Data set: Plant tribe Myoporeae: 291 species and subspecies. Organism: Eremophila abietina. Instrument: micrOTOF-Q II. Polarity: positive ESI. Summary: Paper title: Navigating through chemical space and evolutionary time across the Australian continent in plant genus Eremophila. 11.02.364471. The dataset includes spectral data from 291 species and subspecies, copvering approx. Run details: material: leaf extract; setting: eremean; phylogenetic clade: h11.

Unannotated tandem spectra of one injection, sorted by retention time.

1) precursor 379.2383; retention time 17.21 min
• 175.147 <100>
• 299.200 <84>
• 147.116 <70>
• 211.148 <63>
• 253.194 <62>
• 133.101 <55>
• 271.205 <51>
• 197.132 <42>
• 161.131 <37>
• 119.085 <37>

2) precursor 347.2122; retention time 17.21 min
• 175.147 <100>
• 133.102 <52>
• 119.085 <43>
• 147.116 <41>
• 107.085 <36>
• 253.192 <32>
• 161.131 <31>
• 299.199 <31>
• 105.070 <30>
• 145.099 <25>

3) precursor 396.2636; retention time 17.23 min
• 315.194 <100>
• 299.200 <83>
• 349.236 <62>
• 175.148 <51>
• 271.205 <49>
• 253.196 <49>
• 269.188 <39>
• 331.227 <35>
• 147.117 <35>
• 317.212 <34>

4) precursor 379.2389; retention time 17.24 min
• 175.147 <100>
• 299.200 <79>
• 147.116 <73>
• 133.100 <72>
• 211.147 <62>
• 315.195 <58>
• 253.195 <58>
• 271.205 <57>
• 119.085 <52>
• 121.101 <49>

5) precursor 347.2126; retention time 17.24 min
• 175.147 <100>
• 133.101 <83>
• 119.084 <59>
• 147.116 <57>
• 107.085 <49>
• 105.071 <47>
• 93.070 <41>
• 121.101 <41>
• 173.130 <39>
• 185.133 <37>

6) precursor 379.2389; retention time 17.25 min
• 315.196 <100>
• 175.147 <94>
• 133.101 <83>
• 147.116 <79>
• 269.189 <61>
• 297.184 <59>
• 253.195 <59>
• 299.200 <59>
• 119.085 <58>
• 241.194 <57>

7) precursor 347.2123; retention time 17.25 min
• 175.148 <100>
• 133.100 <78>
• 119.084 <66>
• 147.118 <59>
• 107.084 <58>
• 93.070 <46>
• 315.195 <45>
• 95.086 <44>
• 161.130 <44>
• 105.070 <42>

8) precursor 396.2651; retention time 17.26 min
• 315.195 <100>
• 297.185 <35>
• 269.190 <28>
• 347.221 <25>
• 241.194 <22>
• 316.200 <22>
• 271.203 <21>
• 287.199 <21>
• 349.233 <19>
• 299.202 <17>

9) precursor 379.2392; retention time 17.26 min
• 315.195 <100>
• 133.101 <72>
• 147.116 <71>
• 175.147 <67>
• 269.188 <64>
• 241.194 <58>
• 297.184 <56>
• 123.116 <49>
• 299.200 <47>
• 121.100 <47>

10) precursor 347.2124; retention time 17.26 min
• 175.147 <100>
• 119.085 <92>
• 133.101 <90>
• 147.116 <84>
• 315.191 <73>
• 107.085 <66>
• 93.069 <64>
• 121.100 <62>
• 131.084 <57>
• 269.189 <57>

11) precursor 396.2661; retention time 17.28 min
• 315.195 <100>
• 297.184 <40>
• 269.190 <30>
• 347.222 <23>
• 316.197 <21>
• 287.198 <20>
• 123.116 <17>
• 241.192 <17>
• 251.179 <14>
• 301.216 <13>

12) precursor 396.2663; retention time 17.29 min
• 315.195 <100>
• 297.184 <42>
• 269.190 <36>
• 347.222 <33>
• 241.194 <28>
• 316.199 <24>
• 287.201 <19>
• 109.100 <16>
• 329.211 <16>
• 271.204 <16>

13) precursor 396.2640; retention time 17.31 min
• 315.194 <100>
• 297.184 <37>
• 269.190 <32>
• 347.217 <26>
• 316.197 <22>
• 287.199 <22>
• 241.193 <21>
• 147.117 <16>
• 271.203 <15>
• 301.216 <14>

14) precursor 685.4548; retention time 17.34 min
• 321.242 <100>
• 303.231 <95>
• 315.192 <42>
• 319.218 <40>
• 653.438 <36>
• 339.252 <36>
• 317.210 <30>
• 285.226 <29>
• 301.217 <28>
• 304.232 <27>

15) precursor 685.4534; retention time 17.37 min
• 321.239 <100>
• 303.234 <66>
• 315.196 <42>
• 339.252 <37>
• 333.205 <32>
• 317.212 <28>
• 319.229 <25>
• 285.218 <20>
• 335.227 <19>
• 301.216 <19>

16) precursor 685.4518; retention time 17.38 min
• 321.241 <100>
• 303.231 <89>
• 319.225 <49>
• 315.193 <40>
• 285.219 <29>
• 653.436 <29>
• 667.423 <28>
• 317.210 <28>
• 339.249 <26>
• 333.202 <25>

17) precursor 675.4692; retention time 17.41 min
• 339.253 <100>
• 340.257 <21>
• 321.236 <14>
• 303.230 <11>
• 322.241 <6>
• 268.203 <3>
• 123.123 <3>
• 317.245 <3>
• 319.236 <3>
• 401.347 <3>

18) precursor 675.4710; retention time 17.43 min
• 339.251 <100>
• 340.257 <22>
• 321.237 <15>
• 303.232 <9>
• 319.218 <6>
• 95.091 <5>
• 322.237 <4>
• 341.264 <4>
• 225.142 <4>
• 301.221 <3>

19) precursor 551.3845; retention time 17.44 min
• 153.128 <100>
• 135.117 <41>
• 93.070 <22>
• 109.100 <21>
• 473.356 <21>
• 321.251 <19>
• 95.085 <17>
• 339.266 <17>
• 154.132 <13>
• 303.227 <10>

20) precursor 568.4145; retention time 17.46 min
• 153.127 <100>
• 135.117 <44>
• 339.249 <38>
• 473.363 <31>
• 95.085 <19>
• 340.259 <13>
• 474.359 <13>
• 109.102 <12>
• 154.130 <10>
• 321.247 <9>

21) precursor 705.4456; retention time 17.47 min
• 319.225 <100>
• 303.229 <62>
• 321.243 <44>
• 320.229 <33>
• 301.217 <32>
• 169.123 <21>
• 687.441 <20>
• 123.115 <19>
• 339.255 <19>
• 285.222 <18>

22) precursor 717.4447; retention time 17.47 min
• 347.224 <100>
• 699.439 <79>
• 317.208 <76>
• 365.232 <61>
• 348.224 <40>
• 700.453 <26>
• 315.204 <25>
• 681.419 <21>
• 335.223 <18>
• 333.203 <18>

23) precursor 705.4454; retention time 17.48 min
• 319.224 <100>
• 321.241 <43>
• 303.230 <43>
• 320.227 <23>
• 169.121 <18>
• 301.214 <16>
• 285.224 <14>
• 123.117 <14>
• 339.249 <14>
• 317.171 <13>

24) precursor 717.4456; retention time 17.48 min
• 347.222 <100>
• 699.443 <59>
• 317.212 <57>
• 365.233 <47>
• 700.448 <31>
• 315.191 <25>
• 681.443 <23>
• 333.201 <22>
• 348.221 <21>
• 335.223 <18>

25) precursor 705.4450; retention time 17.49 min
• 319.227 <100>
• 303.231 <45>
• 321.241 <30>
• 301.217 <20>
• 169.123 <20>
• 320.227 <17>
• 285.217 <13>
• 123.116 <12>
• 687.440 <11>
• 304.237 <10>

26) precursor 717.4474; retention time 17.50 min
• 347.221 <100>
• 699.442 <53>
• 317.211 <49>
• 365.235 <40>
• 700.439 <35>
• 348.224 <27>
• 315.196 <22>
• 681.432 <22>
• 299.204 <13>
• 682.431 <13>

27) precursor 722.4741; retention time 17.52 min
• 319.223 <100>
• 339.252 <65>
• 321.242 <48>
• 705.449 <41>
• 320.228 <29>
• 303.231 <25>
• 340.249 <23>
• 706.451 <21>
• 301.217 <20>
• 687.450 <19>

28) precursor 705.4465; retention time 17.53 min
• 319.226 <100>
• 321.241 <54>
• 303.232 <42>
• 320.227 <27>
• 301.222 <23>
• 169.122 <21>
• 123.116 <18>
• 285.222 <16>
• 687.457 <15>
• 304.233 <14>

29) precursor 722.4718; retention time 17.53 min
• 319.222 <100>
• 339.250 <96>
• 303.233 <35>
• 321.243 <35>
• 705.447 <30>
• 340.251 <25>
• 320.226 <23>
• 322.241 <22>
• 687.446 <19>
• 304.235 <18>

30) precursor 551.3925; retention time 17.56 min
• 153.126 <100>
• 135.115 <83>
• 339.251 <48>
• 473.360 <38>
• 109.100 <27>
• 93.069 <23>
• 107.086 <21>
• 95.084 <18>
• 303.238 <17>
• 321.248 <13>

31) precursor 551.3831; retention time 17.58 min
• 153.127 <100>
• 135.116 <71>
• 339.250 <58>
• 473.365 <42>
• 321.239 <26>
• 95.086 <25>
• 107.084 <23>
• 93.070 <20>
• 303.237 <18>
• 109.102 <13>

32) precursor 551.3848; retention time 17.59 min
• 153.127 <100>
• 135.115 <71>
• 339.250 <34>
• 473.363 <31>
• 321.240 <28>
• 303.234 <24>
• 107.085 <20>
• 93.071 <18>
• 95.086 <17>
• 340.255 <16>

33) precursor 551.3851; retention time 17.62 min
• 153.128 <100>
• 135.116 <79>
• 339.255 <53>
• 93.070 <40>
• 473.360 <39>
• 95.085 <33>
• 321.241 <32>
• 303.233 <29>
• 107.083 <25>
• 109.100 <22>

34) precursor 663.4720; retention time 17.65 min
• 339.249 <100>
• 307.231 <26>
• 340.257 <19>
• 321.244 <11>
• 269.225 <7>
• 322.250 <5>
• 303.259 <5>
• 245.781 <5>
• 167.139 <4>
• 167.107 <4>

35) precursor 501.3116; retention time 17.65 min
• 177.052 <100>
• 178.058 <15>
• 145.028 <10>
• 195.067 <8>
• 307.260 <5>
• 179.067 <5>
• 135.111 <4>
• 119.092 <4>
• 123.099 <4>
• 133.105 <3>

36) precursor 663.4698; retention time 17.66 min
• 339.252 <100>
• 340.258 <25>
• 307.232 <14>
• 321.248 <8>
• 303.231 <6>
• 169.122 <5>
• 325.227 <5>
• 304.235 <4>
• 325.277 <4>
• 209.123 <4>

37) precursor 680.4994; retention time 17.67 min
• 339.249 <100>
• 340.256 <27>
• 307.221 <14>
• 325.225 <12>
• 308.235 <9>
• 303.248 <6>
• 513.256 <6>
• 340.363 <5>
• 583.404 <5>
• 169.120 <4>

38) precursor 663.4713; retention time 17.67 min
• 339.250 <100>
• 340.258 <22>
• 307.224 <17>
• 321.245 <11>
• 303.225 <11>
• 325.230 <6>
• 169.121 <5>
• 308.235 <4>
• 127.116 <3>
• 322.254 <3>

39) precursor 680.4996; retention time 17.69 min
• 339.250 <100>
• 340.253 <21>
• 307.222 <12>
• 325.234 <11>
• 341.255 <7>
• 321.237 <5>
• 308.226 <4>
• 435.927 <4>
• 159.121 <4>
• 331.189 <4>

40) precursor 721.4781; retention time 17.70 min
• 347.219 <100>
• 339.252 <95>
• 321.238 <66>
• 703.480 <54>
• 319.229 <31>
• 340.255 <30>
• 365.227 <26>
• 303.237 <24>
• 315.197 <21>
• 348.229 <20>

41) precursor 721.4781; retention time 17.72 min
• 347.221 <100>
• 339.252 <70>
• 703.472 <38>
• 721.483 <37>
• 321.240 <32>
• 348.227 <29>
• 365.233 <25>
• 340.257 <24>
• 319.229 <22>
• 704.473 <19>

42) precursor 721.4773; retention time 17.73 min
• 347.220 <100>
• 339.255 <77>
• 703.474 <53>
• 721.487 <33>
• 321.249 <30>
• 704.477 <23>
• 348.220 <19>
• 315.198 <18>
• 365.239 <16>
• 319.233 <15>

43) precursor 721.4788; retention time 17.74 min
• 347.221 <100>
• 339.252 <64>
• 703.481 <43>
• 721.479 <32>
• 365.229 <27>
• 348.224 <26>
• 321.244 <21>
• 704.475 <18>
• 303.232 <16>
• 315.197 <15>

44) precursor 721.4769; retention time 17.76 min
• 347.219 <100>
• 339.250 <67>
• 703.475 <36>
• 721.485 <30>
• 321.241 <28>
• 704.493 <22>
• 303.229 <22>
• 348.223 <14>
• 340.260 <13>
• 319.228 <11>

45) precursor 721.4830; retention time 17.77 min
• 347.220 <100>
• 339.253 <58>
• 321.243 <45>
• 703.484 <42>
• 721.486 <37>
• 704.481 <31>
• 303.231 <25>
• 365.223 <22>
• 315.194 <21>
• 348.223 <20>

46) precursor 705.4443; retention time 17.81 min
• 319.223 <100>
• 321.243 <68>
• 303.233 <44>
• 301.218 <26>
• 320.231 <26>
• 339.252 <24>
• 285.219 <19>
• 123.117 <16>
• 304.234 <15>
• 169.122 <14>

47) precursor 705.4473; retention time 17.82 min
• 319.225 <100>
• 303.231 <50>
• 321.239 <47>
• 320.226 <26>
• 169.123 <25>
• 339.250 <20>
• 301.219 <19>
• 304.236 <14>
• 123.116 <14>
• 687.450 <13>

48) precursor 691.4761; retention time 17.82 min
• 339.252 <100>
• 319.224 <35>
• 340.252 <30>
• 321.242 <27>
• 353.226 <17>
• 339.326 <17>
• 303.234 <12>
• 303.280 <12>
• 673.448 <12>
• 285.211 <6>

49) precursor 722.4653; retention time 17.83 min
• 319.228 <100>
• 321.242 <48>
• 303.227 <33>
• 339.252 <32>
• 320.228 <31>
• 705.439 <21>
• 301.220 <20>
• 687.452 <20>
• 169.122 <19>
• 688.455 <19>

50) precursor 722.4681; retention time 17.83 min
• 319.224 <100>
• 339.252 <36>
• 321.239 <30>
• 320.226 <27>
• 705.455 <26>
• 303.236 <25>
• 687.444 <23>
• 301.214 <17>
• 347.221 <15>
• 285.218 <13>

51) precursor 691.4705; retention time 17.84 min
• 339.252 <100>
• 319.224 <42>
• 340.253 <35>
• 321.241 <28>
• 353.230 <19>
• 303.230 <18>
• 319.271 <16>
• 673.459 <12>
• 285.215 <10>
• 320.223 <10>

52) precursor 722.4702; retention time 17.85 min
• 319.224 <100>
• 303.229 <49>
• 321.241 <44>
• 339.253 <25>
• 705.452 <23>
• 687.447 <19>
• 320.227 <19>
• 301.221 <15>
• 285.224 <13>
• 706.471 <13>

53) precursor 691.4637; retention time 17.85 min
• 339.250 <100>
• 319.219 <35>
• 340.262 <21>
• 321.240 <19>
• 303.228 <13>
• 353.230 <12>
• 673.457 <11>
• 691.467 <9>
• 322.245 <9>
• 336.236 <8>

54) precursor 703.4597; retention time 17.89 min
• 319.224 <100>
• 321.244 <72>
• 303.230 <52>
• 339.246 <27>
• 123.117 <22>
• 169.122 <20>
• 347.218 <18>
• 349.238 <16>
• 301.215 <15>
• 317.181 <15>

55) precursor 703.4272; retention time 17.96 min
• 369.226 <100>
• 317.210 <66>
• 321.246 <30>
• 319.223 <26>
• 339.254 <24>
• 333.204 <16>
• 303.235 <16>
• 335.224 <15>
• 336.215 <15>
• 347.218 <15>

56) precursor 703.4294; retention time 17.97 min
• 369.228 <100>
• 317.209 <72>
• 319.223 <31>
• 351.220 <26>
• 303.226 <23>
• 370.233 <23>
• 321.240 <20>
• 333.205 <16>
• 335.221 <16>
• 339.245 <15>

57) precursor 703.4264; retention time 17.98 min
• 369.227 <100>
• 317.210 <61>
• 333.204 <23>
• 155.106 <18>
• 351.218 <18>
• 370.234 <18>
• 318.212 <15>
• 321.241 <13>
• 335.217 <12>
• 199.130 <11>

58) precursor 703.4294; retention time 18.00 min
• 369.226 <100>
• 317.210 <79>
• 370.232 <28>
• 333.201 <20>
• 351.214 <19>
• 318.212 <16>
• 335.222 <14>
• 155.107 <13>
• 213.111 <11>
• 319.220 <10>

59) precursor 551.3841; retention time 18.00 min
• 339.257 <100>
• 153.127 <72>
• 321.239 <65>
• 303.233 <61>
• 340.257 <32>
• 322.250 <15>
• 285.216 <14>
• 135.115 <13>
• 304.225 <12>
• 123.118 <10>

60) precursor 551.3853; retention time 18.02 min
• 339.251 <100>
• 153.128 <55>
• 303.232 <50>
• 321.243 <41>
• 340.257 <16>
• 304.234 <15>
• 135.115 <11>
• 322.243 <11>
• 123.117 <10>
• 285.222 <9>

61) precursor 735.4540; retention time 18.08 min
• 321.239 <100>
• 319.221 <90>
• 339.250 <89>
• 303.231 <59>
• 717.450 <33>
• 347.214 <22>
• 699.489 <22>
• 379.210 <21>
• 735.460 <21>
• 320.225 <21>

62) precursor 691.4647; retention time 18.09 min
• 339.252 <100>
• 319.225 <28>
• 303.231 <25>
• 321.233 <25>
• 340.263 <25>
• 353.237 <23>
• 673.470 <15>
• 301.211 <13>
• 335.218 <12>
• 674.463 <11>

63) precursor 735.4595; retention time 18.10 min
• 319.226 <100>
• 321.240 <87>
• 339.255 <65>
• 303.230 <58>
• 735.459 <29>
• 301.210 <27>
• 322.244 <24>
• 347.184 <21>
• 320.229 <19>
• 415.228 <18>

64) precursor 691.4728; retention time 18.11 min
• 339.252 <100>
• 319.227 <51>
• 340.258 <31>
• 321.239 <29>
• 303.234 <27>
• 353.230 <25>
• 691.469 <19>
• 301.225 <17>
• 299.215 <13>
• 673.464 <12>

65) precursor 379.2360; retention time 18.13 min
• 315.195 <100>
• 175.149 <56>
• 211.147 <42>
• 253.195 <37>
• 119.087 <35>
• 299.203 <35>
• 271.202 <34>
• 133.100 <34>
• 147.116 <31>
• 197.129 <28>

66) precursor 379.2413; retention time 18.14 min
• 315.194 <100>
• 175.144 <51>
• 253.196 <36>
• 211.147 <33>
• 133.102 <31>
• 147.116 <29>
• 271.203 <28>
• 299.197 <26>
• 317.205 <26>
• 121.101 <26>

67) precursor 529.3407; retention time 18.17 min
• 135.116 <100>
• 153.128 <47>
• 107.084 <38>
• 267.158 <31>
• 529.346 <21>
• 93.070 <18>
• 149.094 <15>
• 299.198 <15>
• 317.201 <11>
• 271.197 <11>

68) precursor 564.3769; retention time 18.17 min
• 469.326 <100>
• 153.129 <65>
• 135.115 <56>
• 529.346 <38>
• 317.209 <34>
• 470.331 <24>
• 318.205 <17>
• 529.431 <15>
• 299.203 <14>
• 93.072 <11>

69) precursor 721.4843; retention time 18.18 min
• 339.251 <100>
• 340.255 <19>
• 321.240 <13>
• 303.236 <9>
• 319.222 <8>
• 322.254 <8>
• 347.218 <7>
• 365.221 <5>
• 340.339 <4>
• 383.243 <4>

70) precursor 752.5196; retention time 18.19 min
• 735.502 <100>
• 736.504 <67>
• 717.485 <38>
• 347.222 <36>
• 339.257 <32>
• 718.499 <26>
• 321.243 <20>
• 379.246 <18>
• 737.506 <16>
• 397.252 <13>

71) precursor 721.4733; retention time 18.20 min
• 339.253 <100>
• 340.252 <23>
• 321.242 <18>
• 303.232 <11>
• 319.225 <7>
• 322.248 <6>
• 383.241 <6>
• 341.259 <5>
• 347.225 <5>
• 285.220 <4>

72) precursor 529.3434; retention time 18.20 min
• 135.117 <100>
• 153.129 <43>
• 107.086 <28>
• 267.158 <26>
• 93.071 <22>
• 299.196 <21>
• 317.209 <12>
• 136.122 <11>
• 268.170 <10>
• 253.194 <10>

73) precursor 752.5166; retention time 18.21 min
• 735.496 <100>
• 736.507 <44>
• 339.252 <39>
• 347.222 <33>
• 717.491 <29>
• 737.508 <18>
• 379.250 <17>
• 718.489 <14>
• 321.241 <10>
• 397.257 <8>

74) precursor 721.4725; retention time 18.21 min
• 339.251 <100>
• 340.255 <22>
• 321.242 <11>
• 303.231 <9>
• 365.232 <4>
• 319.242 <4>
• 341.263 <4>
• 291.230 <4>
• 383.257 <3>
• 335.243 <3>

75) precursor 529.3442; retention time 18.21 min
• 135.116 <100>
• 153.128 <67>
• 93.068 <32>
• 107.085 <27>
• 267.160 <15>
• 136.120 <10>
• 317.204 <10>
• 121.101 <9>
• 154.129 <9>
• 91.050 <9>

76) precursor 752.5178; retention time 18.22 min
• 735.499 <100>
• 736.505 <46>
• 347.221 <34>
• 717.497 <31>
• 339.254 <25>
• 737.505 <17>
• 379.244 <16>
• 718.495 <14>
• 321.240 <10>
• 303.236 <8>

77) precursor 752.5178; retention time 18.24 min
• 735.500 <100>
• 736.501 <56>
• 347.222 <29>
• 717.493 <29>
• 339.252 <22>
• 379.248 <16>
• 718.484 <16>
• 737.507 <11>
• 397.257 <7>
• 348.225 <7>

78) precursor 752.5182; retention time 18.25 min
• 735.496 <100>
• 736.502 <42>
• 347.219 <30>
• 717.492 <25>
• 339.251 <25>
• 718.489 <16>
• 379.246 <14>
• 737.507 <11>
• 321.249 <8>
• 348.223 <7>

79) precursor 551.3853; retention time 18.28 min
• 339.252 <100>
• 153.127 <81>
• 303.231 <70>
• 321.242 <68>
• 340.254 <30>
• 285.229 <17>
• 322.242 <14>
• 304.233 <14>
• 135.117 <13>
• 154.125 <13>

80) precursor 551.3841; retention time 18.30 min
• 339.251 <100>
• 153.126 <75>
• 303.232 <52>
• 321.243 <45>
• 340.256 <18>
• 304.240 <13>
• 135.117 <10>
• 285.220 <9>
• 109.104 <8>
• 322.245 <7>

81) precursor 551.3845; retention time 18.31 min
• 339.250 <100>
• 153.126 <85>
• 303.230 <51>
• 321.243 <46>
• 340.252 <24>
• 304.235 <18>
• 135.116 <14>
• 322.242 <12>
• 285.218 <12>
• 123.114 <9>

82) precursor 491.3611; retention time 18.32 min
• 153.126 <100>
• 339.247 <18>
• 321.241 <16>
• 303.236 <13>
• 135.115 <11>
• 285.217 <10>
• 136.117 <9>
• 154.133 <7>
• 149.122 <7>
• 93.068 <6>

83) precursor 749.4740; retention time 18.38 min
• 347.219 <100>
• 348.221 <28>
• 365.234 <24>
• 735.500 <24>
• 321.241 <23>
• 367.243 <23>
• 397.253 <23>
• 349.239 <19>
• 731.487 <19>
• 335.218 <17>

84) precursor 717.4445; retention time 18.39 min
• 699.435 <100>
• 333.202 <56>
• 700.443 <50>
• 349.234 <40>
• 331.219 <36>
• 315.192 <30>
• 299.197 <23>
• 367.238 <20>
• 317.218 <19>
• 350.239 <16>

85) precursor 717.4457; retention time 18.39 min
• 699.443 <100>
• 349.236 <63>
• 333.205 <50>
• 700.435 <46>
• 317.208 <30>
• 315.191 <26>
• 331.202 <20>
• 367.248 <19>
• 303.234 <18>
• 685.454 <16>

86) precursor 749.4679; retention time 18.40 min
• 347.220 <100>
• 348.225 <35>
• 321.240 <22>
• 731.464 <21>
• 367.248 <21>
• 335.222 <19>
• 365.231 <19>
• 349.234 <18>
• 315.191 <15>
• 379.245 <14>

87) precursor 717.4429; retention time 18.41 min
• 699.445 <100>
• 349.233 <57>
• 700.450 <47>
• 333.209 <39>
• 317.209 <26>
• 315.192 <23>
• 331.221 <20>
• 685.450 <16>
• 271.207 <14>
• 287.204 <12>

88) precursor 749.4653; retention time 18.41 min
• 347.219 <100>
• 349.232 <23>
• 365.228 <23>
• 348.234 <21>
• 367.242 <18>
• 731.460 <18>
• 321.239 <18>
• 303.231 <15>
• 732.469 <15>
• 735.535 <14>

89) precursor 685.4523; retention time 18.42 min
• 349.235 <100>
• 685.460 <57>
• 331.231 <47>
• 301.209 <39>
• 317.210 <35>
• 350.240 <28>
• 319.225 <21>
• 303.235 <21>
• 299.203 <19>
• 367.249 <18>

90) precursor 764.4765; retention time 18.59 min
• 347.222 <100>
• 729.456 <68>
• 349.234 <53>
• 379.247 <40>
• 764.483 <33>
• 333.200 <28>
• 730.454 <28>
• 397.256 <19>
• 367.256 <19>
• 317.216 <18>

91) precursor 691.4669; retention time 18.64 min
• 339.259 <100>
• 353.239 <40>
• 321.240 <27>
• 303.233 <19>
• 319.217 <18>
• 340.273 <13>
• 317.225 <11>
• 299.205 <10>
• 285.217 <9>
• 305.246 <8>

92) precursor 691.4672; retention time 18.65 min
• 339.251 <100>
• 353.233 <31>
• 354.232 <13>
• 321.235 <12>
• 340.255 <12>
• 303.231 <10>
• 285.219 <9>
• 317.218 <9>
• 340.308 <7>
• 271.247 <5>

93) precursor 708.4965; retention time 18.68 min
• 339.252 <100>
• 340.264 <18>
• 353.232 <16>
• 691.461 <9>
• 321.203 <6>
• 691.580 <6>
• 273.172 <5>
• 303.235 <4>
• 671.468 <4>
• 335.219 <4>

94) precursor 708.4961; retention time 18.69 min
• 339.251 <100>
• 340.257 <25>
• 353.227 <21>
• 321.206 <13>
• 691.479 <6>
• 335.219 <6>
• 303.228 <5>
• 307.266 <5>
• 322.211 <4>
• 673.424 <4>

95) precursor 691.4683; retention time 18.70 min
• 339.252 <100>
• 353.231 <25>
• 340.258 <18>
• 321.207 <17>
• 303.220 <8>
• 354.228 <7>
• 335.230 <6>
• 322.269 <6>
• 305.249 <5>
• 306.251 <4>

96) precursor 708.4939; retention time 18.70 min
• 339.253 <100>
• 340.258 <34>
• 353.240 <20>
• 321.207 <19>
• 354.240 <6>
• 335.223 <6>
• 341.244 <6>
• 303.223 <5>
• 169.117 <5>
• 336.217 <5>

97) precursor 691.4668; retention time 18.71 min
• 339.251 <100>
• 340.254 <25>
• 353.230 <18>
• 321.235 <11>
• 303.234 <8>
• 319.226 <8>
• 354.241 <7>
• 305.240 <7>
• 317.197 <5>
• 169.125 <5>

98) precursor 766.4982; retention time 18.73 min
• 731.469 <100>
• 732.473 <60>
• 365.233 <43>
• 333.202 <33>
• 349.234 <32>
• 367.244 <30>
• 347.225 <19>
• 383.240 <15>
• 335.224 <15>
• 299.197 <14>

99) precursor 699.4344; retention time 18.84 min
• 347.220 <100>
• 315.193 <31>
• 321.233 <24>
• 363.219 <21>
• 348.222 <19>
• 303.228 <15>
• 335.226 <12>
• 319.230 <11>
• 317.213 <10>
• 107.087 <8>

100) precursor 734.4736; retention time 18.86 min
• 699.439 <100>
• 347.222 <86>
• 700.436 <51>
• 349.235 <31>
• 348.225 <28>
• 700.541 <25>
• 317.211 <22>
• 367.237 <17>
• 701.462 <17>
• 319.222 <16>

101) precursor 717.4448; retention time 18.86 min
• 347.222 <100>
• 699.437 <47>
• 319.232 <30>
• 315.195 <28>
• 348.223 <26>
• 700.447 <21>
• 317.215 <20>
• 701.458 <19>
• 339.248 <17>
• 329.220 <15>

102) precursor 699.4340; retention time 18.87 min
• 347.223 <100>
• 315.194 <31>
• 348.225 <27>
• 363.215 <18>
• 317.210 <11>
• 331.193 <10>
• 319.221 <10>
• 299.197 <9>
• 365.229 <8>
• 349.215 <7>

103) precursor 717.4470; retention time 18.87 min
• 347.222 <100>
• 699.443 <55>
• 317.206 <29>
• 700.446 <28>
• 319.225 <24>
• 365.232 <23>
• 348.221 <19>
• 321.237 <18>
• 339.250 <16>
• 315.196 <14>

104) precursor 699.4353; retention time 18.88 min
• 347.220 <100>
• 315.195 <27>
• 699.442 <25>
• 348.224 <24>
• 317.212 <12>
• 365.228 <12>
• 363.218 <8>
• 319.222 <7>
• 329.214 <6>
• 299.198 <6>

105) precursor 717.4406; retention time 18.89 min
• 347.221 <100>
• 699.445 <54>
• 348.220 <39>
• 700.458 <34>
• 317.207 <27>
• 315.194 <22>
• 339.241 <19>
• 319.223 <16>
• 365.239 <15>
• 333.198 <14>

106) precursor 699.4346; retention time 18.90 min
• 347.222 <100>
• 315.194 <30>
• 699.438 <29>
• 348.223 <28>
• 317.217 <13>
• 363.221 <11>
• 269.185 <8>
• 365.231 <8>
• 339.253 <8>
• 329.218 <7>

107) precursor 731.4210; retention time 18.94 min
• 317.209 <100>
• 347.183 <16>
• 318.214 <15>
• 199.133 <15>
• 397.218 <13>
• 329.178 <11>
• 699.448 <10>
• 299.199 <9>
• 301.183 <7>
• 379.204 <7>

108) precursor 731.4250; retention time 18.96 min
• 317.210 <100>
• 318.216 <21>
• 347.183 <17>
• 397.217 <14>
• 329.176 <14>
• 365.190 <10>
• 199.132 <9>
• 699.468 <8>
• 377.224 <7>
• 319.217 <6>

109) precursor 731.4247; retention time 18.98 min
• 317.212 <100>
• 318.212 <31>
• 347.184 <18>
• 365.198 <15>
• 329.172 <15>
• 397.222 <14>
• 199.136 <12>
• 299.193 <9>
• 379.222 <9>
• 200.134 <8>

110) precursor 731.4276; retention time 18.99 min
• 317.212 <100>
• 318.213 <28>
• 397.220 <18>
• 199.133 <16>
• 347.190 <15>
• 329.164 <13>
• 379.207 <9>
• 699.448 <9>
• 361.204 <8>
• 181.120 <7>

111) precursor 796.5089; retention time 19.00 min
• 347.220 <100>
• 379.248 <58>
• 761.482 <55>
• 762.483 <43>
• 796.516 <26>
• 348.228 <19>
• 395.244 <16>
• 396.243 <15>
• 380.253 <14>
• 761.622 <13>

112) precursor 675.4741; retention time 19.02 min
• 321.242 <100>
• 319.224 <40>
• 301.216 <40>
• 303.229 <33>
• 339.250 <27>
• 322.246 <18>
• 657.466 <12>
• 302.218 <10>
• 304.237 <9>
• 255.212 <9>

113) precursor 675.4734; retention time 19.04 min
• 321.241 <100>
• 301.217 <53>
• 303.231 <41>
• 319.227 <34>
• 339.252 <25>
• 322.243 <22>
• 657.468 <12>
• 304.233 <10>
• 302.216 <10>
• 337.239 <9>

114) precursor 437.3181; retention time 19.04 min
• 303.232 <100>
• 123.114 <25>
• 304.229 <24>
• 267.227 <23>
• 321.239 <22>
• 95.085 <20>
• 107.084 <19>
• 81.069 <18>
• 285.221 <17>
• 149.129 <15>

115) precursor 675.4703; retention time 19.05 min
• 321.241 <100>
• 301.215 <41>
• 319.226 <34>
• 303.232 <33>
• 339.252 <25>
• 322.244 <21>
• 657.471 <13>
• 304.234 <11>
• 273.221 <9>
• 302.217 <8>

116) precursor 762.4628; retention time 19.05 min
• 347.220 <100>
• 379.248 <48>
• 727.434 <48>
• 397.255 <36>
• 728.438 <29>
• 348.224 <22>
• 315.198 <18>
• 365.236 <16>
• 335.222 <14>
• 746.465 <14>

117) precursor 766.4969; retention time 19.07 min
• 731.475 <100>
• 347.222 <47>
• 732.476 <38>
• 365.235 <28>
• 348.221 <26>
• 349.237 <18>
• 733.486 <17>
• 397.263 <17>
• 749.482 <15>
• 367.245 <15>

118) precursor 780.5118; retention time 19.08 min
• 347.221 <100>
• 367.244 <77>
• 379.249 <67>
• 745.481 <58>
• 780.519 <47>
• 746.478 <33>
• 763.489 <31>
• 348.224 <29>
• 731.463 <28>
• 397.260 <23>
